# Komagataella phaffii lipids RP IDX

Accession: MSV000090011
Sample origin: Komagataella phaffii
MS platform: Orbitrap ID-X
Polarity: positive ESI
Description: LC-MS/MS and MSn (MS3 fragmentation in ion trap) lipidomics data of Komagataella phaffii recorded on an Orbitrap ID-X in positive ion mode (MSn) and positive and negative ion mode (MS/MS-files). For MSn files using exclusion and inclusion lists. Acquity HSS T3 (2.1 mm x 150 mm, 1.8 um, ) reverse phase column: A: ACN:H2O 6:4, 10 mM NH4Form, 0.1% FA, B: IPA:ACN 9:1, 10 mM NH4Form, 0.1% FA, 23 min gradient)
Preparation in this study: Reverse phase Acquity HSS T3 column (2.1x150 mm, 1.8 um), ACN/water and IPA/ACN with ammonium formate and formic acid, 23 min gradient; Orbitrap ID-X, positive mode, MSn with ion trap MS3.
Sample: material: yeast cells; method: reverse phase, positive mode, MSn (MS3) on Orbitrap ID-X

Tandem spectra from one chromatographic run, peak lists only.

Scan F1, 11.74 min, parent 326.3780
strong (>30%): 73.000 85.003 98.942 121.039 174.859 182.919 196.213 211.100 233.968 252.212 272.289

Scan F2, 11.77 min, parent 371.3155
strong (>30%): 129.028 146.940
medium (5-30%): 71.005 100.992 111.021 284.853 355.173
weak (<5%): 72.937 83.080 224.856 268.124 285.354 336.351

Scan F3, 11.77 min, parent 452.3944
strong (>30%): 227.170 239.148
medium (5-30%): 88.977 132.998 145.148 169.956 176.931 239.741 253.288 257.808 317.069 349.215 389.339 399.170 408.067 417.188 435.113 435.675

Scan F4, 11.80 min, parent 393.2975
strong (>30%): 195.093
medium (5-30%): 89.011 89.938 106.953 130.002 132.871 227.065 268.937 334.247 351.309 377.219
weak (<5%): 309.712 376.100

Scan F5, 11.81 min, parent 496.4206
strong (>30%): 89.040 133.006 283.163
medium (5-30%): 96.950 105.086 124.926 165.143 165.876 177.094 220.107 271.159 375.211 433.532 479.409 479.715
weak (<5%): 243.734 278.938 381.316

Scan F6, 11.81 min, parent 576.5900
strong (>30%): 259.264 276.249
medium (5-30%): 81.037 91.013 96.101 97.127 107.077 108.022 119.033 121.064 133.067 147.128 161.013 260.134 276.939 277.316 294.222 300.254

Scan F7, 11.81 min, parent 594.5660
strong (>30%): 276.236
medium (5-30%): 109.004 119.080 147.135 231.273 233.297 247.105 259.121 276.902 277.342
weak (<5%): 78.997 82.987 121.014 134.895 294.115

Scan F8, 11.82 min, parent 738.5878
strong (>30%): 276.314 558.470
medium (5-30%): 92.931 95.106 247.081 259.127 282.308 294.071 299.943 340.334 349.251 350.159 395.970 398.735 535.438 632.806 646.136 693.834

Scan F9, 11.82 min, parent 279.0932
strong (>30%): 148.908 219.130 222.965 232.979 251.011
medium (5-30%): 57.060 58.955 71.001 91.910 166.948 172.049 179.155 200.879 261.050
weak (<5%): 155.907

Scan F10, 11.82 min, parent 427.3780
strong (>30%): 71.002 85.041 110.990 129.062 185.111 203.082 320.812
medium (5-30%): 82.947 100.868 139.152 175.060 205.143 206.801 216.880 255.202

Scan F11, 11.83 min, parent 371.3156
strong (>30%): 111.079 129.028 146.951
medium (5-30%): 71.079 100.970 259.166 285.018 355.044
weak (<5%): 201.018 241.008 307.380

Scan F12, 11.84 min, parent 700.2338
strong (>30%): 355.128
medium (5-30%): 89.114 222.912 252.009 253.207 269.231 280.924 298.302 345.094 359.840 371.265 410.878 414.835 451.161 489.141 642.660 656.802 683.454

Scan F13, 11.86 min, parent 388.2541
strong (>30%): 129.097 147.071 371.188
medium (5-30%): 70.933 88.907 101.050 111.078 133.139 158.914 221.749 259.124 328.168 341.783

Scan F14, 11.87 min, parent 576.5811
strong (>30%): 259.273 276.323
medium (5-30%): 91.113 95.071 96.004 97.088 105.053 107.085 119.098 121.070 133.150 135.053 147.088 161.115 264.308 276.947 294.140
weak (<5%): 93.082

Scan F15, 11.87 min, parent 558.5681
strong (>30%): 276.300
medium (5-30%): 259.300 277.294
weak (<5%): 133.035 260.271

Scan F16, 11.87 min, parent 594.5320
strong (>30%): 276.290
medium (5-30%): 95.052 97.071 121.136 133.039 135.036 161.120 181.944 194.160 254.299 294.262 300.798
weak (<5%): 78.989 80.887 93.010

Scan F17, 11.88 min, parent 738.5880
strong (>30%): 276.156 558.507 560.407
medium (5-30%): 161.109 203.144 294.135 300.371 378.322 404.433 433.130 450.278 546.648 559.218 600.632 626.627 678.333
weak (<5%): 558.898

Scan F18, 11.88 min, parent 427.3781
strong (>30%): 85.033 203.092 269.164
medium (5-30%): 71.038 110.088 110.984 129.103 185.067 203.997 232.978 261.903 312.806 324.227
weak (<5%): 96.967 121.093 127.865 263.297

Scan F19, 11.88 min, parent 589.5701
strong (>30%): 81.089 93.065 95.069 97.026 107.107 109.056 121.153 135.156
medium (5-30%): 79.057 85.069 108.125 111.145 136.160 138.958 149.130 151.095 167.088
weak (<5%): 233.183

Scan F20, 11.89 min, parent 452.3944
strong (>30%): 133.030 239.083
medium (5-30%): 89.040 131.141 168.992 217.087 227.054 316.904 391.744 435.332
weak (<5%): 105.058 165.130 240.965 317.229 350.042 378.820 407.373 434.159

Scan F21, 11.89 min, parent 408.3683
strong (>30%): 195.089
medium (5-30%): 89.087 90.960 105.083 130.991 133.063 147.008 150.943 177.160 273.009 327.030 363.356 367.338 373.275 390.359 391.373 391.703
weak (<5%): 204.898

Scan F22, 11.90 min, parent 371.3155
strong (>30%): 111.072 128.986 147.035
medium (5-30%): 71.061 91.026 101.105 285.012 353.973 354.922
weak (<5%): 89.060 132.949 206.068 267.188 280.998 302.875 311.339

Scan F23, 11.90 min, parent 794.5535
strong (>30%): 146.838 449.276 465.188 522.700 735.705
medium (5-30%): 323.137 420.293

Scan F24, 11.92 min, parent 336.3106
strong (>30%): 150.995
medium (5-30%): 133.007 170.935 230.112 235.240 268.997 276.112 295.090 319.251

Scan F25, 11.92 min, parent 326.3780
strong (>30%): 183.073 279.982 309.152
medium (5-30%): 158.921 175.103 187.184 190.830 197.167 215.053 234.062 250.968 259.034 281.124 282.737 291.251 307.906 308.300 308.686

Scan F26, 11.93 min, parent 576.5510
strong (>30%): 259.174 276.293
medium (5-30%): 94.095 95.083 97.055 108.091 109.105 119.151 134.935 147.148 161.164 264.076 276.815 277.201 294.331
weak (<5%): 107.105 148.011 246.975

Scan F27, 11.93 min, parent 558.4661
strong (>30%): 276.333
medium (5-30%): 96.133 161.134 259.284 276.701 277.298 300.352

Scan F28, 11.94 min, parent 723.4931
strong (>30%): 625.526
medium (5-30%): 97.075 265.163 450.875 459.423 603.551 604.501 626.476 663.358 679.799

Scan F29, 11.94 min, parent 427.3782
strong (>30%): 71.016 129.000 139.098 203.142 367.311
medium (5-30%): 98.993 111.003 185.106 234.201 244.977 269.240 287.060 290.732 301.208 343.117 390.908

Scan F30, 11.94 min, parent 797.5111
strong (>30%): 493.376 575.218 779.488
medium (5-30%): 479.188 495.231 499.496 524.947 529.244 621.565 629.617 661.493 705.842 714.692 717.501 730.026 738.453 780.502 792.832

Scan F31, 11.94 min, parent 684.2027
strong (>30%): 340.971 355.091 358.982 429.079
medium (5-30%): 89.117 133.161 216.991 221.119 239.135 285.154 295.127 349.264 359.315 371.311 411.708 430.020 490.031 502.428

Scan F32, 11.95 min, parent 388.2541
strong (>30%): 89.003 128.967 371.110
medium (5-30%): 98.882 111.010 120.020 133.158 146.892 183.924 223.222 258.927 282.910 319.999 328.847

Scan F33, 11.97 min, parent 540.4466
strong (>30%): 283.127 300.021 301.018 302.039 303.076 419.122 507.159 523.119
medium (5-30%): 149.028 151.042 224.983 281.083 281.950 284.144 285.041 299.072 417.036 418.121

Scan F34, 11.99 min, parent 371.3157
strong (>30%): 111.132 129.081 146.994
medium (5-30%): 70.989 100.975 259.261 355.062
weak (<5%): 72.967 211.148 245.905 265.167 268.148 335.236

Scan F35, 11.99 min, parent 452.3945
strong (>30%): 89.010 239.108
medium (5-30%): 71.044 133.147 150.962 154.831 195.179 210.183 217.130 226.912 227.259 254.806 270.880 301.205 317.152 357.865 365.192 435.521

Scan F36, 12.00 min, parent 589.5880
strong (>30%): 85.097 95.020 105.084 132.977 134.957
medium (5-30%): 111.081 113.132 123.060 127.061 137.057 139.065 161.105 251.112

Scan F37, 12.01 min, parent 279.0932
strong (>30%): 148.967 223.100 250.986
medium (5-30%): 56.984 83.870 177.064 194.897 195.215 201.147 205.080 218.958 220.856 237.085 261.247
weak (<5%): 167.203

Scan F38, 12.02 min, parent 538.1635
strong (>30%): 281.038 283.066 299.058 300.128 301.074 417.074 505.117 521.150
medium (5-30%): 149.037 151.051 167.015 221.082 223.136 282.022 347.002 360.994 415.009 416.069

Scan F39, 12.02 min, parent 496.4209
strong (>30%): 283.131
medium (5-30%): 89.071 133.032 176.911 283.966 375.152 394.903 479.150 479.536
weak (<5%): 71.003 165.055 195.077 235.050 258.066 270.919 292.809 293.175 296.910

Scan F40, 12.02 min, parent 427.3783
strong (>30%): 70.945 100.984 182.057 203.077 251.132 269.094 288.742 392.229
medium (5-30%): 81.084 127.959 134.990 147.029 217.115 315.348 324.094 341.304 367.283

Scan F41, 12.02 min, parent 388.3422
strong (>30%): 88.975 111.114 129.049 133.085 146.966 371.244
medium (5-30%): 70.881 175.101 186.993 239.194 259.084

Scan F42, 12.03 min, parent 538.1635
strong (>30%): 299.061 301.059 505.105 521.137 538.163
medium (5-30%): 167.055 281.051 283.049 300.062 361.027 417.035
weak (<5%): 149.045 223.063 239.095 282.051 359.028 415.036 416.037

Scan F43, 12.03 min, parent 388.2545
strong (>30%): 111.019 129.007 132.977 147.015 371.169
medium (5-30%): 71.010 100.852 177.012 221.263 239.258 258.943 259.284 280.203 315.351
weak (<5%): 162.062 267.216

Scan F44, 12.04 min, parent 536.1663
strong (>30%): 299.062 503.108 519.139 536.165
medium (5-30%): 281.051 359.029 415.037
weak (<5%): 149.045 167.055 221.085 223.064 239.095 297.083

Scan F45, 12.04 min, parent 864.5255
strong (>30%): 605.531
medium (5-30%): 605.879 606.397 745.473 848.742
weak (<5%): 94.993 314.850 371.225 374.096 374.408 415.020 597.937 607.955 710.061 794.412 802.768 830.637 831.105

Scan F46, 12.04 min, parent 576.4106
strong (>30%): 89.031 559.398
medium (5-30%): 124.000 133.030 209.182 221.046 265.183 277.266 305.044 342.898 399.128 423.264 485.415 496.500 515.580 529.997
weak (<5%): 321.309 447.167

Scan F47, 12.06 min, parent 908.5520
strong (>30%): 286.930
medium (5-30%): 222.028 294.805 298.880 342.140 420.999 430.179 431.145 504.574 638.955 716.772 773.852 823.802

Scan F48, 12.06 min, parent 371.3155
strong (>30%): 101.059 111.053 129.001 147.024
medium (5-30%): 70.980 161.174 268.218
weak (<5%): 72.964 91.062 123.129 174.949 187.792 207.082 241.198 259.038 283.196

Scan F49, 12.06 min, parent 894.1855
strong (>30%): 285.113 355.092 371.145
medium (5-30%): 148.929 298.888 359.124 401.051 417.959 474.923 553.755 563.247 683.090 698.979 725.675 877.544
weak (<5%): 167.063 426.929 429.320

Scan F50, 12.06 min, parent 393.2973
strong (>30%): 195.089 377.445
medium (5-30%): 85.090 89.059 107.083 123.031 132.956 216.886 302.838 336.207
weak (<5%): 91.120 145.002 258.913 323.382 362.750

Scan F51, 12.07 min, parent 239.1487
strong (>30%): 89.119 133.130
medium (5-30%): 72.922 119.111 134.968 136.863 139.838 151.115 166.975 177.070 179.085 195.169 197.118 207.169

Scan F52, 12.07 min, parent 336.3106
strong (>30%): 151.102
medium (5-30%): 70.992 89.098 301.315
weak (<5%): 119.036 121.048 123.026 149.154 158.862 248.083

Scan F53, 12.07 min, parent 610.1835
strong (>30%): 354.985
medium (5-30%): 104.848 130.924 133.905 177.058 177.983 201.873 221.001 298.827 338.025 414.980 469.182 525.577 566.342 592.558 593.273

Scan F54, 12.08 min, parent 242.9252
strong (>30%): 107.023
medium (5-30%): 81.064 112.939 117.152 127.998 133.046 159.084 159.831 177.950 189.936 201.014 207.039 217.910 225.241 226.181 226.923

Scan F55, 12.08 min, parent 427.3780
strong (>30%): 85.051 129.042 185.141 203.158 244.934 269.244 382.086
medium (5-30%): 101.000 123.040 147.840 158.998 241.210 270.147 328.949

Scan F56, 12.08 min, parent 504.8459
strong (>30%): 232.778 300.930
medium (5-30%): 97.093 107.021 113.053 117.134 133.099 176.984 233.241 243.005 255.001 288.884 322.975 368.710 445.408

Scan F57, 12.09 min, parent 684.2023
strong (>30%): 358.981 429.104
medium (5-30%): 85.017 123.002 132.995 177.183 221.041 225.052 226.954 294.783 301.241 328.130 340.966 354.998 371.075 430.254 476.558
weak (<5%): 667.716

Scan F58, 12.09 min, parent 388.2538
strong (>30%): 101.058 129.003 133.110
medium (5-30%): 89.097 111.032 147.187 154.941 176.931 239.077 259.077 370.081 371.249
weak (<5%): 71.994 319.823

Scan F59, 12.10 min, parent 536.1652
strong (>30%): 281.051 299.062 415.037 503.107 519.138 536.165
medium (5-30%): 167.055 239.095 359.028
weak (<5%): 149.045 221.084 223.063 297.082 341.018

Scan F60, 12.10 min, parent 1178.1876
strong (>30%): 227.012 966.104
medium (5-30%): 221.094 298.932 344.892 431.043 461.000 534.940 609.090 669.958 670.268 789.553 789.971 863.947 876.854 878.137 981.106 981.977
